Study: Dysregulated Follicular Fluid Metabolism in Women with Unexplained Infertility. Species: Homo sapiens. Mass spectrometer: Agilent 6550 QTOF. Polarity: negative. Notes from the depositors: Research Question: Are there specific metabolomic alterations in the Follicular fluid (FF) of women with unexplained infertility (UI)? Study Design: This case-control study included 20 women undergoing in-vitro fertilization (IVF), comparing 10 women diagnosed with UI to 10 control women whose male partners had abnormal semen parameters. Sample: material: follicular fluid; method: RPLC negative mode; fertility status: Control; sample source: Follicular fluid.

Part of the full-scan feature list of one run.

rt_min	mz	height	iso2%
22.70	334.985	3.7e2	-
22.72	168.827	8.5e2	-
22.72	252.937	6.6e2	-
22.72	103.916	4.5e2	-
22.72	208.998	2.6e2	-
22.74	224.992	5.0e2	-
22.75	204.820	6.1e2	-
22.75	230.983	5.8e2	-
22.75	286.873	5.7e2	-
22.75	170.880	4.8e2	-
22.75	278.934	4.4e2	-
22.75	292.897	3.6e2	-
22.77	373.003	4.8e2	-
22.81	164.990	3.1e2	-
22.82	141.865	6.2e2	-
22.82	176.992	5.3e2	-
22.82	276.984	4.4e2	-
22.82	372.926	3.9e2	-
22.82	338.981	3.2e2	-
22.82	112.918	2.9e2	-
22.84	102.954	4.2e2	-
22.84	186.994	3.6e2	-
22.88	132.880	2.6e3	-
22.88	155.902	5.9e2	-
22.88	266.795	5.1e2	-
22.88	208.980	4.6e2	-
22.88	308.988	4.1e2	-
22.88	174.996	2.3e2	-
22.89	130.963	5.1e2	-
22.89	214.918	5.0e2	-
22.89	212.882	4.2e2	-
22.91	130.922	7.9e2	-
22.91	180.853	3.5e2	-
22.93	190.885	5.9e2	-
22.93	144.940	4.1e2	-
